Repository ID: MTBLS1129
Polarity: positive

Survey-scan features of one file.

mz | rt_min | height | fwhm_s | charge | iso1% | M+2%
255.006 | 0.51 | 4.5e3 | 4 | - | - | -
199.022 | 0.51 | 3.6e3 | 4 | - | - | -
159.969 | 0.51 | 9.5e3 | 6 | - | - | -
255.945 | 0.51 | 3.0e3 | 6 | - | - | -
192.033 | 0.52 | 6.8e3 | 3 | - | - | -
188.129 | 0.52 | 6.8e3 | 3 | - | - | -
246.090 | 0.52 | 3.7e3 | 3 | - | - | -
88.952 | 0.52 | 2.2e4 | 2 | - | - | -
77.039 | 0.52 | 1.2e4 | 1 | - | - | -
88.023 | 0.52 | 1.1e4 | 2 | - | - | -
151.035 | 0.52 | 8.8e3 | 1 | - | - | -
280.095 | 0.52 | 8.2e3 | 2 | - | - | -
199.190 | 0.52 | 4.2e3 | 12 | - | - | -
160.134 | 0.53 | 1.5e4 | 2 | 1 | 15 | -
136.062 | 0.53 | 9.1e3 | 2 | - | - | -
187.057 | 0.53 | 6.1e3 | 5 | - | - | -
255.003 | 0.53 | 4.4e3 | 2 | - | - | -
125.072 | 0.53 | 3.6e3 | 2 | - | - | -
169.047 | 0.53 | 3.6e3 | 3 | - | - | -
202.038 | 0.53 | 6.9e3 | 2 | - | - | -
266.073 | 0.54 | 1.4e4 | 1 | - | - | -
282.047 | 0.54 | 1.3e4 | 2 | - | - | -
277.032 | 0.54 | 8.1e3 | 3 | - | - | -
196.986 | 0.54 | 6.7e3 | 2 | - | - | -
362.010 | 0.54 | 5.7e3 | 2 | - | - | -
263.012 | 0.54 | 5.5e3 | 2 | - | - | -
189.124 | 0.54 | 4.6e3 | 2 | - | - | -
334.119 | 0.54 | 3.3e3 | 4 | - | - | -
210.021 | 0.54 | 3.2e3 | 2 | - | - | -
112.050 | 0.54 | 2.0e4 | 2 | - | - | -
236.073 | 0.54 | 1.2e4 | 12 | - | - | -
324.058 | 0.54 | 9.3e3 | 2 | - | - | -
346.036 | 0.54 | 6.2e3 | 4 | - | - | -
172.134 | 0.54 | 5.1e3 | 1 | - | - | -
499.114 | 0.54 | 4.4e3 | 2 | 1 | 19 | -
237.027 | 0.55 | 2.5e4 | 3 | - | - | -
110.009 | 0.55 | 1.9e4 | 9 | - | - | -
192.160 | 0.55 | 6.6e3 | 2 | - | - | -
173.010 | 0.55 | 4.8e3 | 2 | - | - | -
316.989 | 0.55 | 4.7e3 | 3 | - | - | -
447.162 | 0.55 | 4.5e3 | 2 | 1 | 18 | -
218.151 | 0.55 | 4.3e3 | 3 | - | - | -
166.086 | 0.55 | 3.6e3 | 2 | - | - | -
244.971 | 0.55 | 3.5e3 | 3 | - | - | -
353.015 | 0.55 | 3.4e3 | 3 | - | - | -
113.964 | 0.55 | 2.4e4 | 190 | 1 | 6 | 4
170.012 | 0.55 | 2.1e4 | 3 | 1 | 4 | -
201.007 | 0.55 | 1.8e4 | 2 | - | - | -
152.003 | 0.55 | 1.8e4 | 2 | 1 | 6 | -
226.961 | 0.55 | 1.8e4 | 3 | - | - | -
128.951 | 0.55 | 1.5e4 | 335 | - | - | -
309.049 | 0.55 | 1.4e4 | 2 | 1 | 9 | -
110.976 | 0.55 | 1.3e4 | 3 | - | - | -
136.024 | 0.55 | 1.1e4 | 2 | - | - | -
139.018 | 0.55 | 9.2e3 | 7 | - | - | -
154.990 | 0.55 | 8.2e3 | 171 | - | - | -
154.035 | 0.55 | 6.1e3 | 3 | - | - | -
252.988 | 0.55 | 3.9e3 | 2 | - | - | -
293.070 | 0.55 | 3.1e3 | 2 | - | - | -
278.054 | 0.56 | 1.5e4 | 2 | - | - | -
234.028 | 0.56 | 1.1e4 | 5 | - | - | -
297.014 | 0.56 | 6.8e3 | 2 | - | - | -
365.006 | 0.56 | 4.9e3 | 2 | - | - | -
377.025 | 0.56 | 4.4e3 | 3 | 1 | 35 | -
315.022 | 0.56 | 3.9e3 | 2 | - | - | -
459.010 | 0.56 | 3.9e3 | 2 | - | - | -
408.971 | 0.56 | 3.7e3 | 2 | - | - | -
354.939 | 0.56 | 3.3e3 | 3 | - | - | -
346.997 | 0.56 | 1.7e4 | 3 | - | - | -
145.050 | 0.56 | 1.5e4 | 2 | - | - | -
393.002 | 0.56 | 7.5e3 | 3 | 1 | 13 | -
172.044 | 0.56 | 3.3e3 | 2 | - | - | -
441.108 | 0.57 | 7.3e3 | 3 | 1 | 19 | -
167.509 | 0.57 | 5.5e3 | 3 | - | - | -
158.505 | 0.57 | 4.7e3 | 3 | - | - | -
320.980 | 0.57 | 3.3e3 | 5 | - | - | -
96.045 | 0.57 | 7.8e3 | 2 | - | - | -
362.004 | 0.57 | 4.1e3 | 3 | - | - | -
249.046 | 0.58 | 4.9e3 | 5 | - | - | -
324.044 | 0.59 | 1.5e4 | 2 | 1 | 12 | -
283.034 | 0.59 | 3.7e3 | 3 | - | - | -
135.028 | 0.59 | 3.6e3 | 3 | - | - | -
308.089 | 0.59 | 2.3e4 | 3 | - | - | -
439.007 | 0.59 | 4.4e3 | 3 | - | - | -
316.011 | 0.59 | 3.5e3 | 2 | - | - | -
207.019 | 0.59 | 3.3e3 | 3 | - | - | -
177.025 | 0.59 | 3.0e3 | 6 | - | - | -
110.034 | 0.60 | 2.7e4 | 2 | - | - | -
193.003 | 0.60 | 2.6e4 | 3 | - | - | -
272.967 | 0.60 | 2.2e4 | 4 | - | - | -
409.001 | 0.60 | 2.1e4 | 2 | 1 | 10 | -
311.030 | 0.60 | 2.0e4 | 2 | 1 | 12 | -
156.020 | 0.60 | 1.0e4 | 2 | 2 | 15 | -
401.060 | 0.60 | 7.2e3 | 3 | 1 | 16 | -
120.019 | 0.60 | 7.0e3 | 3 | - | - | -
288.028 | 0.60 | 6.6e3 | 2 | 2 | 25 | -
300.006 | 0.60 | 5.9e3 | 2 | - | - | -
216.017 | 0.60 | 5.5e3 | 3 | - | - | -
341.057 | 0.60 | 4.9e3 | 2 | 1 | 34 | -
292.000 | 0.60 | 4.8e3 | 2 | 2 | 24 | -
327.001 | 0.60 | 4.5e3 | 2 | - | - | -
94.040 | 0.60 | 3.6e3 | 3 | - | - | -
208.977 | 0.60 | 3.5e3 | 3 | - | - | -
205.021 | 0.60 | 2.3e4 | 3 | - | - | -
374.025 | 0.60 | 2.1e4 | 2 | - | - | -
237.989 | 0.60 | 1.9e4 | 3 | - | - | -
295.063 | 0.60 | 1.2e4 | 3 | - | - | -
108.514 | 0.60 | 4.6e3 | 3 | - | - | -
394.984 | 0.60 | 3.8e3 | 2 | - | - | -
117.520 | 0.61 | 9.9e3 | 3 | - | - | -
239.009 | 0.61 | 7.8e3 | 3 | - | - | -
499.028 | 0.61 | 7.3e3 | 3 | - | - | -
126.524 | 0.61 | 4.1e3 | 3 | - | - | -
226.961 | 0.62 | 3.6e3 | 2 | - | - | -
258.946 | 0.63 | 6.5e3 | 6 | - | - | -
404.014 | 0.63 | 6.2e3 | 9 | - | - | -
317.981 | 0.63 | 3.9e3 | 6 | - | - | -
298.040 | 0.63 | 3.8e3 | 7 | - | - | -
347.024 | 0.64 | 7.1e3 | 5 | - | - | -
422.026 | 0.64 | 6.7e3 | 10 | - | - | -
213.014 | 0.64 | 4.4e3 | 5 | - | - | -
110.008 | 0.64 | 1.3e4 | 3 | - | - | -
229.155 | 0.64 | 8.9e3 | 3 | - | - | -
218.980 | 0.64 | 3.3e3 | 15 | - | - | -
290.018 | 0.65 | 3.3e3 | 3 | - | - | -
150.077 | 0.67 | 9.5e3 | 3 | - | - | -
255.003 | 0.67 | 8.4e3 | 10 | - | - | -
405.209 | 0.67 | 4.2e3 | 3 | 1 | 20 | -
237.995 | 0.67 | 3.5e3 | 3 | - | - | -
110.034 | 0.68 | 1.7e4 | 2 | - | - | -
250.025 | 0.68 | 9.1e3 | 3 | - | - | -
288.962 | 0.68 | 5.8e3 | 3 | - | - | -
247.044 | 0.68 | 4.2e3 | 3 | - | - | -
158.153 | 0.68 | 3.8e3 | 3 | - | - | -
268.033 | 0.68 | 3.1e3 | 4 | - | - | -
136.014 | 0.68 | 2.7e4 | 3 | - | - | -
130.050 | 0.68 | 1.0e4 | 4 | - | - | -
296.032 | 0.68 | 8.7e3 | 3 | - | - | -
290.135 | 0.68 | 7.0e3 | 4 | - | - | -
334.114 | 0.68 | 6.6e3 | 4 | 1 | 15 | -
316.103 | 0.68 | 6.4e3 | 4 | 1 | 14 | -
343.020 | 0.68 | 5.6e3 | 3 | 1 | 16 | -
320.945 | 0.68 | 5.2e3 | 4 | - | - | -
125.515 | 0.68 | 4.7e3 | 3 | - | - | -
390.070 | 0.68 | 3.9e3 | 3 | 1 | 19 | -
172.014 | 0.68 | 3.8e3 | 2 | 2 | 21 | -
223.032 | 0.68 | 3.7e3 | 5 | - | - | -
280.054 | 0.68 | 3.3e3 | 3 | - | - | -
269.529 | 0.68 | 3.0e3 | 3 | - | - | -
273.041 | 0.69 | 5.9e3 | 4 | - | - | -
278.020 | 0.69 | 5.5e3 | 4 | - | - | -
374.103 | 0.69 | 3.5e3 | 5 | - | - | -
241.156 | 0.70 | 1.1e4 | 5 | 1 | 14 | -
249.152 | 0.73 | 5.9e3 | 6 | - | - | -
227.066 | 0.73 | 6.1e3 | 6 | - | - | -
165.049 | 0.73 | 3.5e3 | 3 | 2 | 18 | -
297.060 | 0.73 | 3.2e3 | 4 | - | - | -
220.023 | 0.74 | 8.3e3 | 13 | - | - | -
297.056 | 0.74 | 3.1e3 | 3 | - | - | -
281.086 | 0.75 | 1.1e4 | 5 | - | - | -
298.044 | 0.76 | 4.9e3 | 11 | - | - | -
357.080 | 0.76 | 3.1e3 | 8 | 1 | 20 | -
203.034 | 0.77 | 1.5e4 | 11 | - | - | -
130.016 | 0.77 | 4.2e3 | 15 | - | - | -
257.975 | 0.78 | 7.5e3 | 3 | - | - | -
258.130 | 0.79 | 4.6e3 | 13 | - | - | -
118.122 | 0.79 | 6.6e3 | 23 | - | - | -
206.048 | 0.80 | 7.9e3 | 5 | - | - | -
236.070 | 0.81 | 1.3e4 | 9 | - | - | -
173.000 | 0.81 | 4.1e3 | 59 | - | - | -
213.511 | 0.82 | 3.6e3 | 6 | - | - | -
181.025 | 0.82 | 8.9e3 | 4 | - | - | -
192.008 | 0.82 | 5.0e3 | 6 | - | - | -
364.068 | 0.82 | 3.5e3 | 5 | - | - | -
245.080 | 0.82 | 3.1e3 | 5 | - | - | -
380.994 | 0.83 | 6.6e3 | 7 | - | - | -
203.008 | 0.83 | 1.3e4 | 2 | - | - | -
346.019 | 0.83 | 9.6e3 | 6 | - | - | -
412.980 | 0.83 | 6.4e3 | 6 | - | - | -
210.019 | 0.83 | 5.9e3 | 6 | 1 | 11 | -
196.987 | 0.83 | 5.2e3 | 6 | - | - | -
397.004 | 0.83 | 3.9e3 | 6 | - | - | -
152.056 | 0.84 | 1.7e4 | 9 | - | - | -
171.534 | 0.84 | 1.7e4 | 6 | - | - | -
313.051 | 0.84 | 1.6e4 | 6 | 1 | 21 | -
347.039 | 0.84 | 9.0e3 | 6 | - | - | -
264.051 | 0.84 | 8.1e3 | 3 | 2 | 24 | -
388.067 | 0.84 | 6.2e3 | 6 | - | - | -
405.057 | 0.84 | 6.0e3 | 4 | 1 | 18 | -
251.084 | 0.84 | 5.8e3 | 5 | - | - | -
262.060 | 0.84 | 4.6e3 | 5 | 1 | 27 | -
364.062 | 0.84 | 3.4e3 | 7 | - | - | -
399.005 | 0.84 | 3.1e3 | 7 | - | - | -
180.541 | 0.84 | 5.1e3 | 6 | - | - | -
162.529 | 0.85 | 9.4e3 | 6 | - | - | -
298.039 | 0.85 | 4.2e3 | 2 | - | - | -
139.987 | 0.85 | 3.9e3 | 32 | - | - | -
527.092 | 0.85 | 3.1e3 | 3 | - | - | -
283.024 | 0.86 | 1.1e4 | 4 | - | - | -
464.096 | 0.86 | 1.0e4 | 3 | 1 | 17 | -
121.064 | 0.86 | 5.4e3 | 4 | - | - | -
200.128 | 0.86 | 3.0e3 | 4 | - | - | -
91.054 | 0.87 | 1.8e4 | 4 | 1 | 7 | -
401.100 | 0.87 | 6.8e3 | 3 | 1 | 19 | -
301.075 | 0.87 | 3.0e3 | 8 | - | - | -
95.049 | 0.87 | 2.0e4 | 5 | 1 | 6 | -
220.026 | 0.87 | 8.6e3 | 4 | - | - | -
317.999 | 0.87 | 6.8e3 | 4 | - | - | -
349.985 | 0.88 | 5.6e3 | 5 | - | - | -
230.187 | 0.89 | 4.5e3 | 7 | 1 | 14 | -
255.000 | 0.89 | 3.6e3 | 4 | - | - | -
322.076 | 0.92 | 6.5e3 | 4 | - | - | -
344.058 | 0.92 | 5.2e3 | 6 | - | - | -
360.022 | 0.92 | 5.0e3 | 3 | - | - | -
275.094 | 0.92 | 3.5e3 | 4 | - | - | -
216.053 | 0.93 | 1.9e4 | 3 | 1 | 9 | -
132.102 | 0.93 | 1.6e4 | 3 | - | - | -
86.096 | 0.93 | 1.4e4 | 3 | 1 | 6 | -
233.043 | 0.93 | 3.3e3 | 3 | - | - | -
234.065 | 0.93 | 3.1e3 | 3 | - | - | -
255.003 | 0.95 | 4.0e3 | 2 | - | - | -
286.089 | 0.95 | 3.6e3 | 5 | - | - | -
236.992 | 0.96 | 3.6e3 | 11 | - | - | -
257.975 | 0.96 | 9.5e3 | 3 | - | - | -
255.942 | 0.96 | 8.0e3 | 3 | - | - | -
272.933 | 0.96 | 3.3e3 | 4 | - | - | -
236.070 | 0.97 | 1.4e4 | 6 | - | - | -
298.042 | 0.97 | 5.1e3 | 9 | - | - | -
239.966 | 0.97 | 3.1e3 | 10 | - | - | -
274.965 | 0.97 | 3.3e3 | 8 | - | - | -
176.037 | 0.98 | 7.3e3 | 3 | - | - | -
346.030 | 0.98 | 3.0e3 | 3 | - | - | -
319.153 | 1.00 | 8.3e3 | 3 | - | - | -
300.005 | 1.00 | 8.1e3 | 4 | - | - | -
200.076 | 1.00 | 6.2e3 | 4 | - | - | -
399.110 | 1.00 | 5.7e3 | 3 | 1 | 13 | -
268.020 | 1.00 | 4.1e3 | 3 | - | - | -
364.138 | 1.00 | 3.8e3 | 3 | - | - | -
265.113 | 1.00 | 3.4e3 | 2 | - | - | -
86.096 | 1.01 | 2.2e4 | 2 | 1 | 7 | -
347.149 | 1.01 | 1.2e4 | 3 | 1 | 20 | -
275.090 | 1.01 | 1.1e4 | 4 | - | - | -
301.143 | 1.01 | 1.1e4 | 3 | 1 | 13 | -
234.065 | 1.01 | 8.6e3 | 4 | - | - | -
432.237 | 1.01 | 7.8e3 | 3 | 1 | 22 | -
470.184 | 1.01 | 6.5e3 | 3 | 1 | 21 | -
360.182 | 1.01 | 5.1e3 | 3 | - | - | -
403.103 | 1.01 | 3.4e3 | 3 | - | - | -
359.042 | 1.01 | 5.7e3 | 4 | - | - | -
292.079 | 1.01 | 5.2e3 | 4 | - | - | -
88.954 | 1.02 | 2.5e4 | 1 | - | - | -
198.941 | 1.02 | 1.7e4 | 2 | - | - | -
77.039 | 1.02 | 1.4e4 | 2 | - | - | -
88.022 | 1.02 | 1.1e4 | 2 | - | - | -
231.909 | 1.02 | 9.5e3 | 2 | - | - | -
220.875 | 1.02 | 8.9e3 | 2 | - | - | -
151.034 | 1.02 | 7.8e3 | 2 | - | - | -
280.095 | 1.02 | 7.0e3 | 2 | - | - | -
432.555 | 1.02 | 4.9e3 | 2 | - | - | -
216.952 | 1.02 | 4.6e3 | 2 | - | - | -
256.948 | 1.02 | 3.6e3 | 3 | - | - | -
101.950 | 1.02 | 3.5e3 | 12 | - | - | -
236.073 | 1.03 | 1.2e4 | 2 | - | - | -
429.549 | 1.03 | 4.1e3 | 4 | 2 | 37 | -
170.065 | 1.03 | 3.9e3 | 6 | - | - | -
385.127 | 1.03 | 1.6e4 | 6 | - | - | -
279.092 | 1.04 | 7.4e3 | 64 | - | - | -
673.083 | 1.04 | 3.9e3 | 5 | - | - | -
635.134 | 1.04 | 1.2e4 | 5 | 1 | 27 | 22
689.053 | 1.04 | 3.8e3 | 6 | 1 | 32 | 16
130.050 | 1.05 | 7.8e3 | 4 | - | - | -
353.016 | 1.05 | 5.7e3 | 5 | 2 | 31 | -
538.125 | 1.05 | 5.6e3 | 4 | 1 | 21 | -
217.707 | 1.05 | 3.1e3 | 7 | - | - | -
337.041 | 1.05 | 1.3e4 | 5 | 2 | 39 | -
318.068 | 1.05 | 1.2e4 | 5 | 2 | 36 | -
355.074 | 1.05 | 8.0e3 | 5 | - | - | -
298.570 | 1.05 | 7.6e3 | 5 | 2 | 30 | -
334.043 | 1.05 | 6.0e3 | 4 | 2 | 28 | -
275.569 | 1.05 | 5.3e3 | 5 | - | - | -
338.041 | 1.05 | 4.5e3 | 5 | 2 | 30 | -
250.080 | 1.05 | 4.0e3 | 16 | - | - | -
412.989 | 1.05 | 3.5e3 | 5 | - | - | -
394.015 | 1.05 | 3.1e3 | 5 | 2 | 39 | -
319.069 | 1.06 | 4.6e3 | 3 | 2 | 27 | -
357.076 | 1.07 | 3.6e3 | 25 | - | - | -
189.008 | 1.11 | 3.9e3 | 3 | - | - | -
357.082 | 1.12 | 3.4e3 | 3 | 1 | 24 | -
159.968 | 1.14 | 1.6e4 | 77 | - | - | -
272.933 | 1.15 | 4.1e3 | 10 | - | - | -
263.928 | 1.15 | 3.1e3 | 10 | - | - | -
165.045 | 1.16 | 4.0e3 | 3 | 2 | 24 | -
265.086 | 1.16 | 3.2e3 | 4 | - | - | -
255.000 | 1.17 | 4.8e3 | 8 | - | - | -
239.969 | 1.17 | 4.3e3 | 3 | - | - | -
271.916 | 1.17 | 3.1e3 | 18 | - | - | -
216.086 | 1.17 | 3.1e3 | 2 | - | - | -
236.070 | 1.18 | 2.0e4 | 3 | - | - | -
130.967 | 1.18 | 9.7e3 | 85 | - | - | -
316.052 | 1.18 | 4.4e3 | 118 | - | - | -
175.048 | 1.18 | 3.2e3 | 4 | - | - | -
184.004 | 1.19 | 3.8e3 | 8 | - | - | -
231.907 | 1.20 | 4.4e3 | 17 | - | - | -
215.092 | 1.20 | 7.4e3 | 134 | - | - | -
272.933 | 1.21 | 4.5e3 | 4 | - | - | -
289.926 | 1.22 | 6.4e3 | 52 | - | - | -
325.919 | 1.22 | 3.7e3 | 14 | - | - | -
239.966 | 1.23 | 4.2e3 | 5 | - | - | -
139.988 | 1.23 | 4.1e3 | 11 | - | - | -
110.008 | 1.24 | 1.7e4 | 72 | - | - | -
158.961 | 1.24 | 5.6e3 | 24 | - | - | -
136.062 | 1.26 | 2.7e4 | 5 | - | - | -
141.958 | 1.26 | 2.1e4 | 77 | - | - | -
290.086 | 1.26 | 1.4e4 | 5 | 1 | 11 | -
279.907 | 1.26 | 3.1e3 | 4 | - | - | -
255.000 | 1.28 | 4.9e3 | 3 | - | - | -
275.987 | 1.28 | 3.2e3 | 27 | - | - | -
348.069 | 1.28 | 1.4e4 | 6 | 1 | 11 | -
236.992 | 1.29 | 3.4e3 | 2 | - | - | -
274.968 | 1.30 | 4.6e3 | 4 | - | - | -
218.142 | 1.30 | 2.2e4 | 4 | - | - | -
158.028 | 1.31 | 2.5e4 | 224 | - | - | -
272.933 | 1.31 | 4.5e3 | 5 | - | - | -
291.964 | 1.31 | 4.3e3 | 26 | - | - | -
200.996 | 1.32 | 3.3e3 | 62 | - | - | -
239.969 | 1.33 | 4.6e3 | 4 | - | - | -
308.956 | 1.34 | 3.6e3 | 20 | - | - | -
165.046 | 1.36 | 4.0e3 | 13 | 2 | 18 | -
236.070 | 1.36 | 2.4e4 | 5 | - | - | -
139.987 | 1.37 | 4.2e3 | 38 | - | - | -
257.979 | 1.38 | 1.4e4 | 28 | - | - | -
239.966 | 1.38 | 4.6e3 | 19 | - | - | -
130.016 | 1.38 | 4.3e3 | 74 | - | - | -
274.965 | 1.39 | 4.7e3 | 34 | - | - | -
272.933 | 1.39 | 4.0e3 | 4 | - | - | -
184.002 | 1.39 | 3.7e3 | 16 | - | - | -
216.086 | 1.39 | 3.2e3 | 3 | - | - | -
325.915 | 1.39 | 3.0e3 | 2 | - | - | -
156.041 | 1.40 | 3.5e3 | 51 | - | - | -
186.054 | 1.40 | 4.1e3 | 4 | - | - | -
184.005 | 1.40 | 3.1e3 | 2 | - | - | -
186.049 | 1.41 | 4.3e3 | 3 | - | - | -
236.983 | 1.44 | 3.2e3 | 3 | - | - | -
322.054 | 1.45 | 5.7e3 | 9 | - | - | -
231.910 | 1.46 | 3.1e3 | 4 | - | - | -
306.081 | 1.47 | 2.3e4 | 8 | - | - | -
135.031 | 1.47 | 5.4e3 | 6 | - | - | -
574.161 | 1.47 | 2.5e4 | 5 | 1 | 20 | -
159.027 | 1.47 | 1.8e4 | 9 | - | - | -
482.998 | 1.47 | 1.1e4 | 7 | 1 | 23 | -
396.099 | 1.47 | 5.1e3 | 7 | - | - | -
368.052 | 1.47 | 4.6e3 | 6 | - | - | -
357.080 | 1.47 | 3.3e3 | 6 | - | - | -
412.077 | 1.48 | 1.9e4 | 7 | 1 | 25 | -
284.099 | 1.48 | 1.9e4 | 6 | - | - | -
193.003 | 1.48 | 1.0e4 | 7 | - | - | -
237.989 | 1.48 | 7.3e3 | 7 | - | - | -
388.043 | 1.48 | 5.6e3 | 8 | - | - | -
371.051 | 1.48 | 2.2e4 | 6 | 1 | 15 | -
119.035 | 1.48 | 1.5e4 | 6 | - | - | -
621.119 | 1.48 | 1.3e4 | 5 | 1 | 34 | 8
638.109 | 1.48 | 1.2e4 | 5 | 1 | 22 | 7
269.089 | 1.48 | 1.1e4 | 4 | 1 | 13 | -
154.021 | 1.48 | 7.1e3 | 7 | 2 | 14 | -
229.155 | 1.48 | 6.6e3 | 5 | 1 | 14 | -
205.021 | 1.48 | 6.2e3 | 7 | - | - | -
337.063 | 1.48 | 6.0e3 | 6 | 1 | 27 | 35
422.103 | 1.48 | 5.9e3 | 3 | 2 | 42 | -
369.012 | 1.48 | 5.2e3 | 7 | - | - | -
222.040 | 1.48 | 4.9e3 | 3 | 2 | 26 | -
216.017 | 1.48 | 3.7e3 | 3 | - | - | -
543.176 | 1.48 | 3.1e3 | 6 | 1 | 22 | -
370.030 | 1.49 | 7.2e3 | 8 | - | - | -
413.087 | 1.49 | 4.3e3 | 7 | - | - | -
499.987 | 1.49 | 3.7e3 | 8 | - | - | -
183.541 | 1.49 | 3.6e3 | 7 | - | - | -
429.067 | 1.49 | 1.3e4 | 7 | - | - | -
234.028 | 1.49 | 3.7e3 | 7 | - | - | -
88.953 | 1.52 | 2.2e4 | 2 | - | - | -
141.000 | 1.52 | 1.6e4 | 15 | - | - | -
285.104 | 1.52 | 1.4e4 | 3 | - | - | -
198.941 | 1.52 | 1.4e4 | 1 | - | - | -
77.039 | 1.52 | 1.2e4 | 1 | - | - | -
163.028 | 1.52 | 1.0e4 | 1 | - | - | -
318.878 | 1.52 | 9.3e3 | 2 | - | - | -
100.113 | 1.52 | 7.8e3 | 1 | - | - | -
231.908 | 1.52 | 7.4e3 | 21 | - | - | -
280.096 | 1.52 | 6.9e3 | 2 | - | - | -
467.021 | 1.52 | 4.0e3 | 7 | - | - | -
361.868 | 1.52 | 3.0e3 | 2 | - | - | -
258.130 | 1.53 | 4.5e3 | 16 | - | - | -
357.074 | 1.53 | 3.7e3 | 5 | 1 | 20 | -
325.920 | 1.57 | 3.6e3 | 12 | - | - | -
325.913 | 1.58 | 3.2e3 | 2 | - | - | -
279.096 | 1.58 | 5.6e3 | 4 | - | - | -
236.070 | 1.59 | 2.1e4 | 2 | - | - | -
275.987 | 1.59 | 3.0e3 | 6 | - | - | -
272.933 | 1.61 | 4.3e3 | 3 | - | - | -
263.928 | 1.61 | 3.2e3 | 4 | - | - | -
357.080 | 1.61 | 3.8e3 | 15 | - | - | -
